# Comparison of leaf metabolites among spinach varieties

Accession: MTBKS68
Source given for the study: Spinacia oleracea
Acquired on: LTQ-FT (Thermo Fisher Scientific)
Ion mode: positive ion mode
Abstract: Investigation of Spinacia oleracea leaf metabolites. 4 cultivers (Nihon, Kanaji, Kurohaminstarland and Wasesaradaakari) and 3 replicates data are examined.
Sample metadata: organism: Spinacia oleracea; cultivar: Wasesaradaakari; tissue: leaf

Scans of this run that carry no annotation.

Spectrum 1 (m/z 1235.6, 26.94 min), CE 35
1215.7|23
1207.9|17
1201.8|23
1194.7|100
1181.1|21
1178.8|76
1169.2|89
1162.6|16
1129.2|5
926.2|8
403.9|19

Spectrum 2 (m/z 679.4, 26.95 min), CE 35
670.1|25
660.9|26
647.2|100
643.1|49
626.7|33
611.4|31
588.8|53
522.3|73
502.6|36
485.1|30
484.5|22
443.2|25
431.4|20
422.9|22

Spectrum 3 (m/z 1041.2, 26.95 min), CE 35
1023.4|36
802.5|100
701.1|36
619.4|35
525.3|71

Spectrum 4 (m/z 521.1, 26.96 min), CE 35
345.1|100

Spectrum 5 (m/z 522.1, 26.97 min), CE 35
346.1|100
345.1|83

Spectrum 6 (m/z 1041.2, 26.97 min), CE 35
1013.1|19
891.1|100
865.1|78
586.0|75

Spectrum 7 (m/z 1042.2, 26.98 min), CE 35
1010.0|97
988.5|59
880.2|95
662.5|64
620.2|39
561.1|100

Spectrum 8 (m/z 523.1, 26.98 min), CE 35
347.1|100
346.0|48
345.1|49

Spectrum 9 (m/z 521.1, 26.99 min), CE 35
345.0|100

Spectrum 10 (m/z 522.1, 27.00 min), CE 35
346.1|100
345.1|45

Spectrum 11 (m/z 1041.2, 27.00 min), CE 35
1025.7|100
1023.6|19
977.9|43
923.3|36
865.1|71
842.4|30
705.5|23
689.1|21
685.6|29
525.1|29

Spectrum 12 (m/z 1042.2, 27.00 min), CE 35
921.9|14
879.1|40
690.3|100

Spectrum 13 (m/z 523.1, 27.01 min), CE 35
347.1|100
346.1|81
345.1|62

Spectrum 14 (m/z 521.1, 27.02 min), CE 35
345.1|100

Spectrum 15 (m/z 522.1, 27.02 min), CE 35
346.0|100
345.1|71

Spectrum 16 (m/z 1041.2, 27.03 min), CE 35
569.1|100

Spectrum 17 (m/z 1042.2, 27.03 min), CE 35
999.9|100
834.2|59
805.1|19
405.2|41

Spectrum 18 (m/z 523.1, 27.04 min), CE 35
347.1|100
346.1|44
345.1|46

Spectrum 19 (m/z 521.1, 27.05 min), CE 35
345.0|100

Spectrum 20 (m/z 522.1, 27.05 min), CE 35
346.1|100
345.1|46

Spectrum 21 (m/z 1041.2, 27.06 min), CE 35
965.5|85
881.0|20
841.7|27
823.7|100

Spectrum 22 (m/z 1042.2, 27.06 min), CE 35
713.7|100
688.3|71
586.1|35

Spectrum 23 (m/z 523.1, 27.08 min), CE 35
347.1|79
346.1|100
345.1|62

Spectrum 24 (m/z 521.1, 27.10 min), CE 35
345.1|100

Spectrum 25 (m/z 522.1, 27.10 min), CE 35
346.1|100
345.1|54

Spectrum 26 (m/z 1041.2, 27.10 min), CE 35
864.6|41
732.4|79
705.2|100

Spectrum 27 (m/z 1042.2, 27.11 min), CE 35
936.3|100
861.3|59
833.5|54

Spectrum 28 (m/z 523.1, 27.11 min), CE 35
347.1|100
346.1|49
345.1|48

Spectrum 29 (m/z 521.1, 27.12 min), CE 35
345.0|100

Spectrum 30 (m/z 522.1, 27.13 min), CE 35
346.1|100
345.1|49

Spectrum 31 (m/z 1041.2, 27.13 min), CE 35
1027.7|100
1023.6|70
1022.8|91
880.7|22
879.1|35
753.4|60
625.3|52
553.0|26

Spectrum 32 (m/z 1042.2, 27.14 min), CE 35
1024.0|88
997.6|42
889.8|100
836.4|39
756.7|19

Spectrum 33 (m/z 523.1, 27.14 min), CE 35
347.1|100
346.1|89
345.1|67

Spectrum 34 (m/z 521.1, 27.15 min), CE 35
345.0|100

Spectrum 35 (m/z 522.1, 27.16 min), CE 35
346.1|74
345.1|100

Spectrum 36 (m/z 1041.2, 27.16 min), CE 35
1023.3|44
973.1|65
913.8|22
781.2|23
705.5|25
675.1|100
625.1|21
615.2|45
545.3|31
439.5|91

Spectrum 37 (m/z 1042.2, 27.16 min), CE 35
1021.1|100
992.7|16
772.1|23
744.9|78
689.0|29
674.5|21
602.2|19
549.9|19
321.6|16

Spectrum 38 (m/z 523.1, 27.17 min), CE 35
347.1|100
346.1|40
345.1|40

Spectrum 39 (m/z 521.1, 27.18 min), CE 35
345.1|100

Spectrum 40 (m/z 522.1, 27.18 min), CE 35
346.1|100
345.1|49

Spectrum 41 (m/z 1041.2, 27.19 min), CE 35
999.6|30
997.6|43
972.6|27
971.5|27
935.0|50
889.6|33
878.9|17
865.5|100
835.5|47
705.2|25
701.2|13
661.2|39
537.5|21
514.1|55

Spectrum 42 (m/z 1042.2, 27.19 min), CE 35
1023.5|4
1007.7|100
985.3|7
959.3|25
952.6|6
903.6|13
902.2|10
901.3|33
880.2|6
866.0|19
689.3|8
439.3|40

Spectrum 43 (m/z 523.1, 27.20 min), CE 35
347.1|100
346.1|94
345.1|64

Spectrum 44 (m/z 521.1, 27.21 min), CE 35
345.1|100

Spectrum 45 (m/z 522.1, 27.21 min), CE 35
346.1|100
345.1|71

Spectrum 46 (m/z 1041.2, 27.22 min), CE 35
1009.4|32
997.3|100
940.1|6
904.2|51
879.2|44
826.6|18
736.1|26
639.5|16
629.4|17
606.4|36

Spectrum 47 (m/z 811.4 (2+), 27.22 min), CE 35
1222.5|8
1166.5|8
1165.5|20
1164.5|9
1066.5|6
793.6|11
788.5|23
737.4|32
736.7|100
728.1|7
722.8|15
681.0|10
680.3|51
666.2|11

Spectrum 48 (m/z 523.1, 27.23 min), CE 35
347.1|100
346.2|41
345.1|42

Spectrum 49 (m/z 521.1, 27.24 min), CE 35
345.1|100

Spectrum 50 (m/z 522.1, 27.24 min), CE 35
346.0|100
345.1|47

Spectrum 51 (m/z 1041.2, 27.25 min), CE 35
1022.4|9
958.7|83
950.7|92
893.2|32
891.9|65
888.1|24
885.3|61
881.5|23
857.0|100
681.3|19
638.3|13
634.2|13
559.9|43
526.4|11

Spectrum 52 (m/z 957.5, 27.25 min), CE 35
940.8|48
933.7|100
883.8|91
875.2|67
845.9|36
832.3|52
821.0|38
737.1|62
652.2|15
390.9|7

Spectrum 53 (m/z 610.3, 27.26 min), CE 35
578.4|28
577.4|11
449.2|99
448.2|67
437.2|9
436.2|11
398.2|100
397.2|60
369.2|9
368.2|7
366.2|13
365.2|9
236.2|6
195.1|14

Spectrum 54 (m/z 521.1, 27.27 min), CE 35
345.1|100

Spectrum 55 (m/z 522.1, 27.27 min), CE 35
346.1|100
345.1|41

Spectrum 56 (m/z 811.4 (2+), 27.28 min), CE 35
1222.6|5
1166.5|4
1165.5|15
1164.5|8
1066.4|6
794.0|7
793.3|6
788.5|15
737.0|100
736.3|17
723.1|12
681.0|13
680.2|46
666.4|15

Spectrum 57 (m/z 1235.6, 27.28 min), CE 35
1213.7|77
1211.3|46
1207.7|7
1095.7|100
1036.6|42
955.2|40
938.5|9
584.3|3

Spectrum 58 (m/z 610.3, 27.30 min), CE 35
578.3|43
449.3|100
448.2|66
437.2|16
436.2|10
398.3|89
397.3|56
369.2|11
368.2|5
366.2|16
365.2|11
236.2|8
196.2|7
195.1|16

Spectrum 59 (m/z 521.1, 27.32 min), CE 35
345.0|100

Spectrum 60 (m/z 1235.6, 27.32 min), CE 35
1218.8|14
1197.4|100
1113.6|16
1059.1|10
1057.7|45
794.6|21

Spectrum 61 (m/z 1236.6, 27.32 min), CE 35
1215.2|47
1204.9|43
1175.6|29
1171.6|44
1128.3|82
1125.4|35
1060.3|54
1059.7|100
1037.4|31
976.5|34
887.4|52
846.9|29
805.7|51
730.8|82

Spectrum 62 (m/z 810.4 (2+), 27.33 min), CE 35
1222.5|10
1166.5|8
1165.5|17
1164.7|12
1066.6|7
793.6|9
788.5|23
737.4|40
736.7|100
728.0|9
723.1|16
681.0|17
680.3|62
666.2|17

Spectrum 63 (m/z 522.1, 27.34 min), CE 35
346.1|84
345.1|100

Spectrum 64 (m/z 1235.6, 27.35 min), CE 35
1193.7|100

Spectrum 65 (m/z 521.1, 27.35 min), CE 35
345.1|100

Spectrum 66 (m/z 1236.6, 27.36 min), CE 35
1218.5|31
1217.9|62
1201.7|41
1170.7|14
1139.4|27
1125.3|17
1082.8|14
1060.7|14
1060.0|77
1057.2|100
1054.6|48
1045.3|20
1023.2|28
635.6|19

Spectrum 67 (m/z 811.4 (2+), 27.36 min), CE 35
1222.6|7
1166.5|5
1165.5|16
1164.7|7
1066.5|7
793.8|6
793.1|4
788.5|23
736.9|100
728.4|4
722.7|11
680.3|53
666.9|4
666.1|13

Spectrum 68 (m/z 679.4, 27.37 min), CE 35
668.4|23
665.9|21
663.1|54
661.0|100
660.3|27
647.2|49
633.1|20
602.7|32
508.2|18
503.1|93
490.4|20
453.2|17
439.3|23
396.5|17

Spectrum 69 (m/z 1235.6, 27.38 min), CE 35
1087.5|100
1065.3|51
897.1|17
884.1|77
846.6|25
649.7|17

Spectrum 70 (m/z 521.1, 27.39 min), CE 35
345.1|100

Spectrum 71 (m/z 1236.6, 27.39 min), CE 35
1201.9|13
1158.7|6
1125.8|19
1081.0|6
1066.7|21
1059.7|26
1057.2|100
1054.3|25
1053.4|6
1034.9|15
1018.7|12
978.9|8
870.6|7
730.7|10

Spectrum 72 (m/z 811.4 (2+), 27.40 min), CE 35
1222.6|13
1166.5|7
1165.4|18
1164.5|8
1066.6|9
793.7|21
788.4|26
737.5|31
736.7|100
728.0|9
723.1|15
681.0|9
680.3|64
666.3|18

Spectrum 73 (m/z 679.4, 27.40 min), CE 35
665.9|59
662.4|62
661.4|91
643.3|61
629.2|27
615.3|58
588.9|57
585.7|35
554.8|100
510.3|39
503.0|61
485.4|38
463.9|66
454.3|48

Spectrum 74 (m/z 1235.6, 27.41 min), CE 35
1214.1|87
1158.9|16
884.5|100

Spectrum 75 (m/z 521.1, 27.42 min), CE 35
345.0|100

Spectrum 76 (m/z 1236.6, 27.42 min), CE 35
1218.4|59
1216.9|89
1214.4|37
1201.1|78
1161.8|18
1130.5|38
1124.5|31
1100.7|38
1093.7|17
1077.7|18
1059.9|100
1057.4|36
886.9|19
883.2|18

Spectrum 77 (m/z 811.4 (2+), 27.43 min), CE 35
1222.6|8
1166.5|6
1165.5|19
1164.5|8
1066.5|7
794.0|8
793.2|7
788.5|19
737.5|27
736.7|100
728.1|6
722.9|15
680.3|69
666.2|15

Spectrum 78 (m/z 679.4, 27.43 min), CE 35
661.0|85
653.3|27
647.2|100
615.1|32
607.3|15
603.1|21
547.8|44
526.6|28
522.2|22
516.9|18
503.1|54
485.1|14
464.4|15
315.1|15

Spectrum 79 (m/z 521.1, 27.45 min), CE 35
345.1|100

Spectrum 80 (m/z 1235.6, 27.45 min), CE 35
1217.3|21
1206.8|100
1103.8|58
1018.7|15
636.4|6

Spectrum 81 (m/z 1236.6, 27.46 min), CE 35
1217.5|100
1201.3|54
1193.4|28
1191.6|88
1180.1|37
1122.5|26
1117.0|34
1071.6|21
1059.6|87
1047.9|21
964.0|45
884.9|24
787.3|28
731.2|37

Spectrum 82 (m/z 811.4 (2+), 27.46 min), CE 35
1222.5|7
1221.7|4
1165.5|13
1164.5|9
1066.5|6
793.6|7
788.5|19
736.9|100
728.0|7
722.8|11
681.0|14
680.2|37
666.6|11
665.9|4

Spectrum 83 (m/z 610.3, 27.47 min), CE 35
578.3|35
577.2|8
449.2|100
448.2|66
437.2|13
436.2|11
398.2|98
397.2|59
369.2|11
368.2|11
366.2|13
365.3|8
236.2|9
195.1|14

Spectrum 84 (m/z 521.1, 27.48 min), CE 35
345.1|100

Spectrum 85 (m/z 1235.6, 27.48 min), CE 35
1214.2|58
1203.3|28
1201.0|100
1160.6|24
1075.2|14
1059.4|55
951.2|10
914.1|50
720.5|42
610.2|17

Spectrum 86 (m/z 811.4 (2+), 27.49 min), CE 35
1222.6|8
1166.5|6
1165.5|19
1164.5|8
1066.5|7
793.7|9
788.9|9
788.2|17
737.4|24
736.7|100
722.8|13
681.0|18
680.2|59
666.3|16

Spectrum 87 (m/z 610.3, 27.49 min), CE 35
578.3|33
577.3|11
449.1|100
448.2|93
437.1|13
436.2|12
398.2|100
397.2|81
369.1|9
368.2|10
366.3|14
365.2|12
236.2|7
195.2|19

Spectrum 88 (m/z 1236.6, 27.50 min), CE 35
1218.1|19
1217.5|23
1212.7|24
1211.9|31
1202.2|23
1201.3|16
1188.8|36
1141.8|27
1130.6|18
1114.7|29
1071.1|54
1059.8|100
950.5|19
731.2|27

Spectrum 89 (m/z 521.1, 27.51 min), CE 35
345.1|100

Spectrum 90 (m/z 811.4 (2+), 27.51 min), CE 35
1166.6|7
1165.6|16
1164.7|10
1066.4|7
793.7|11
789.1|7
788.4|18
737.4|24
736.7|100
728.0|8
723.1|13
680.4|66
666.9|7
666.2|15

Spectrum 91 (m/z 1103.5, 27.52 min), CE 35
1085.7|49
1077.3|34
1057.9|100
1011.1|50
995.2|52
980.9|26
976.5|38
893.6|40
822.5|68
789.8|30
666.4|33
665.3|38
648.5|56
486.3|39
